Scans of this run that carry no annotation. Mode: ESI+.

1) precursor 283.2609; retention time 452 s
81.0673 Th / 6
84.0756 Th / 7
102.0900 Th / 4
115.0551 Th / 7
122.0925 Th / 7
149.1031 Th / 4
154.1572 Th / 6
186.1840 Th / 5
192.1130 Th / 5
197.8937 Th / 4
201.9832 Th / 3
207.2108 Th / 4
221.2186 Th / 5
242.2593 Th / 9
283.2643 Th / 100

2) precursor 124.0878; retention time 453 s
107.0584 Th / 3
124.0861 Th / 100

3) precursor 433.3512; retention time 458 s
89.0591 Th / 2
98.9831 Th / 11
120.0789 Th / 13
133.0867 Th / 4
166.0862 Th / 8
167.0887 Th / 2
168.0130 Th / 2
195.1214 Th / 4
283.2606 Th / 100
284.2678 Th / 23
431.3354 Th / 4
433.3523 Th / 2

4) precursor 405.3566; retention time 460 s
85.0992 Th / 6
89.0575 Th / 72
95.0837 Th / 8
125.1329 Th / 6
133.0842 Th / 39
177.1126 Th / 31
180.1228 Th / 6
180.9136 Th / 8
195.1219 Th / 93
205.1151 Th / 7
211.2473 Th / 11
229.0773 Th / 5
283.2405 Th / 8
283.2608 Th / 18
342.7777 Th / 5
389.3079 Th / 6
390.3395 Th / 8
405.3604 Th / 100

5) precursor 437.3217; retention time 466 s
88.0828 Th / 6
98.9433 Th / 8
98.9831 Th / 100
149.1297 Th / 7
159.1288 Th / 7
177.1638 Th / 7
196.9958 Th / 9
224.0851 Th / 6
267.1572 Th / 7
269.1476 Th / 6
283.1689 Th / 7
298.9798 Th / 7
311.1960 Th / 7
316.3177 Th / 9
348.8425 Th / 11
418.3358 Th / 13
435.3151 Th / 9
437.3245 Th / 66

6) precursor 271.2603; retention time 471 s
85.0974 Th / 59
89.0595 Th / 100
109.1011 Th / 64
155.9722 Th / 73
155.9969 Th / 43
172.0891 Th / 48
189.1079 Th / 41
195.1720 Th / 52
227.2711 Th / 93
230.1338 Th / 52
243.8699 Th / 45
254.2836 Th / 52

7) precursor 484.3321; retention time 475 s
89.0595 Th / 12
133.0834 Th / 10
135.0994 Th / 7
151.1504 Th / 12
181.1569 Th / 8
245.1363 Th / 7
254.1431 Th / 7
267.2846 Th / 9
311.2927 Th / 100
312.2946 Th / 29
313.2756 Th / 8
323.2379 Th / 9
324.1324 Th / 8
334.1858 Th / 7
408.3370 Th / 7
471.8172 Th / 6
481.2623 Th / 7
481.3782 Th / 8

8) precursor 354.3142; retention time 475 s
100.0619 Th / 8
113.0650 Th / 11
125.1304 Th / 10
131.0832 Th / 14
132.0920 Th / 7
136.0831 Th / 9
167.1832 Th / 8
171.1195 Th / 10
223.1632 Th / 7
267.0030 Th / 8
294.1725 Th / 8
297.0004 Th / 8
310.2799 Th / 11
313.2908 Th / 25
331.3016 Th / 100
332.3007 Th / 31
350.1959 Th / 9
354.3188 Th / 32

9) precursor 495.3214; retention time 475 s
87.0432 Th / 2
89.0582 Th / 4
131.0686 Th / 1
133.0427 Th / 1
133.0811 Th / 4
175.1485 Th / 1
177.1114 Th / 5
178.1042 Th / 1
211.1269 Th / 1
221.1367 Th / 1
311.2451 Th / 2
311.2925 Th / 22
312.2973 Th / 7
484.8218 Th / 1
486.2089 Th / 1
492.3023 Th / 1
493.3475 Th / 1
495.3221 Th / 100

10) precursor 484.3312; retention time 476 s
89.0572 Th / 15
95.0839 Th / 13
98.0987 Th / 5
115.1123 Th / 4
133.0823 Th / 10
145.0463 Th / 7
173.1368 Th / 5
177.1096 Th / 10
188.1000 Th / 7
223.1287 Th / 5
232.1294 Th / 10
242.1343 Th / 5
267.2622 Th / 10
311.2941 Th / 100
312.2988 Th / 31
314.3113 Th / 7
323.2466 Th / 5
481.3462 Th / 10

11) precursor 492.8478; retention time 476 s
89.0572 Th / 23
89.0784 Th / 10
95.0870 Th / 11
98.9839 Th / 8
133.0850 Th / 26
162.9024 Th / 7
199.1226 Th / 20
210.0851 Th / 7
221.1360 Th / 25
223.1401 Th / 9
276.1555 Th / 8
300.2977 Th / 9
311.2938 Th / 100
312.2943 Th / 36
330.6876 Th / 9
378.2089 Th / 9
484.3268 Th / 10
491.3428 Th / 7

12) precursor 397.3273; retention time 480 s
81.0656 Th / 8
98.0962 Th / 8
175.0120 Th / 7
340.8215 Th / 10
341.1381 Th / 7
353.0137 Th / 5
395.2154 Th / 8
395.3667 Th / 5
397.3260 Th / 100

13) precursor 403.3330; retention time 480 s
93.0711 Th / 6
97.0995 Th / 4
122.1003 Th / 6
161.1074 Th / 8
188.1332 Th / 5
207.1059 Th / 17
381.2332 Th / 5
401.2659 Th / 5
401.3006 Th / 6
401.3807 Th / 5
403.3291 Th / 100

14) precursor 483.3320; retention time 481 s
133.0828 Th / 7
156.0358 Th / 6
162.1154 Th / 7
183.1431 Th / 8
187.1450 Th / 7
188.0220 Th / 6
221.1352 Th / 8
273.2253 Th / 7
349.1460 Th / 6
447.3329 Th / 6
466.4200 Th / 6
481.3397 Th / 6
481.3671 Th / 6
483.3302 Th / 100

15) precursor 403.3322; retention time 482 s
91.0561 Th / 3
111.1150 Th / 5
124.1191 Th / 3
126.0270 Th / 4
145.0741 Th / 5
159.0904 Th / 5
164.0857 Th / 4
175.1160 Th / 5
185.1520 Th / 4
188.1283 Th / 5
207.1115 Th / 12
230.9322 Th / 4
255.2577 Th / 5
289.1856 Th / 3
300.2335 Th / 4
357.3218 Th / 7
401.2881 Th / 3
403.3283 Th / 100

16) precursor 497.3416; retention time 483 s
169.1941 Th / 1
178.1119 Th / 3
207.7822 Th / 2
257.1906 Th / 2
271.2377 Th / 2
276.2753 Th / 2
354.8935 Th / 3
431.4265 Th / 2
457.3224 Th / 2
477.3393 Th / 2
479.1873 Th / 1
494.5166 Th / 2
494.5800 Th / 3
495.3248 Th / 4
495.5479 Th / 2
497.3439 Th / 100

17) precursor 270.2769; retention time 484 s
84.0885 Th / 5
85.0990 Th / 6
97.0991 Th / 5
99.1152 Th / 4
109.0997 Th / 4
124.0852 Th / 4
211.0406 Th / 6
267.8493 Th / 8
270.2786 Th / 100

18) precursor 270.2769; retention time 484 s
83.0609 Th / 3
83.0844 Th / 4
154.1577 Th / 6
228.2299 Th / 4
230.1157 Th / 6
251.2242 Th / 4
270.2787 Th / 100

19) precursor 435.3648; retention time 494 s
81.0711 Th / 4
98.9531 Th / 5
98.9826 Th / 100
116.9933 Th / 17
127.1471 Th / 4
178.9976 Th / 5
181.0039 Th / 5
182.9979 Th / 3
194.9891 Th / 5
267.1687 Th / 4
268.0276 Th / 5
283.1018 Th / 3
312.2933 Th / 3
328.3386 Th / 4
392.7358 Th / 3
394.2690 Th / 4
417.3424 Th / 3
421.3541 Th / 5

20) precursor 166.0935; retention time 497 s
124.0478 Th / 5
124.0852 Th / 94
125.0694 Th / 9
132.0699 Th / 6
139.1139 Th / 3
149.0893 Th / 3
166.0966 Th / 100

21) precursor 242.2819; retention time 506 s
159.0569 Th / 7
184.0029 Th / 6
197.1012 Th / 5
201.1831 Th / 6
207.8967 Th / 13
226.9039 Th / 8
242.2813 Th / 100

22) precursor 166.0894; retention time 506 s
84.0444 Th / 10
103.0744 Th / 7
124.0642 Th / 8
124.0854 Th / 100
125.0695 Th / 6
148.0816 Th / 8
149.0699 Th / 12

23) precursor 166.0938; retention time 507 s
83.0583 Th / 5
84.0431 Th / 13
107.0632 Th / 4
121.0621 Th / 5
124.0859 Th / 100
125.0704 Th / 6
125.0854 Th / 6
148.0809 Th / 4
148.1015 Th / 5
166.0963 Th / 64

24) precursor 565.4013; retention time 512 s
115.1120 Th / 8
117.0504 Th / 10
142.0763 Th / 9
165.1064 Th / 12
172.1155 Th / 13
219.1576 Th / 8
275.1037 Th / 8
281.2970 Th / 13
282.2787 Th / 15
310.3094 Th / 21
311.2943 Th / 28
316.8942 Th / 11
339.3239 Th / 9
477.3523 Th / 11
503.7840 Th / 10
503.8173 Th / 8
534.8134 Th / 8
565.4084 Th / 100

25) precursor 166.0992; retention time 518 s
74.9446 Th / 6
83.0600 Th / 6
84.0424 Th / 6
85.0459 Th / 6
123.0655 Th / 6
124.0847 Th / 63
125.0783 Th / 14
137.0993 Th / 4
148.0819 Th / 10
150.0643 Th / 3
166.0957 Th / 100

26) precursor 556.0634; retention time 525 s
81.0278 Th / 12
99.0804 Th / 14
117.0888 Th / 46
124.0849 Th / 9
159.1465 Th / 9
175.1307 Th / 57
186.1248 Th / 14
215.1426 Th / 27
233.1734 Th / 57
235.1601 Th / 18
259.2036 Th / 11
277.2153 Th / 100
278.2391 Th / 10
292.2221 Th / 12
315.2312 Th / 13
331.2103 Th / 14
355.2132 Th / 11
553.8404 Th / 10

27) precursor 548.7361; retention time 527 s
99.0789 Th / 26
108.0871 Th / 11
111.0429 Th / 9
115.0701 Th / 9
117.0896 Th / 100
121.0975 Th / 12
146.1106 Th / 17
175.1328 Th / 97
204.1508 Th / 11
233.1693 Th / 32
275.1142 Th / 11
291.2177 Th / 10
311.2978 Th / 9
494.0156 Th / 10
543.5046 Th / 12
545.3831 Th / 18
545.8988 Th / 13
546.3649 Th / 10

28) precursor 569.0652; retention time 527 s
113.0944 Th / 25
117.0823 Th / 33
133.1003 Th / 28
175.1293 Th / 51
240.2635 Th / 28
273.1837 Th / 29
282.2766 Th / 79
283.2804 Th / 43
310.3115 Th / 100
334.1933 Th / 26
371.7494 Th / 29
382.3367 Th / 30
533.4946 Th / 28
551.5112 Th / 27
566.5746 Th / 59
567.3317 Th / 27
567.3948 Th / 50
567.5370 Th / 38

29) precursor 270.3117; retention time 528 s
174.1082 Th / 6
226.0844 Th / 7
229.0789 Th / 8
263.0659 Th / 5
270.3134 Th / 100

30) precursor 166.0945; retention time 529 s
83.0584 Th / 8
84.0431 Th / 8
107.0492 Th / 3
124.0852 Th / 87
125.0669 Th / 11
142.9662 Th / 3
145.0635 Th / 4
148.0842 Th / 5
166.0966 Th / 100

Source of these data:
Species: Homo sapiens
Instrument: maXis impact HD
Method: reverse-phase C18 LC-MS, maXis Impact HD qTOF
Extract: 90% ethanol-water
Material: stool (fecal swab)
Title: American Gut Phase 1 - Metabolomics
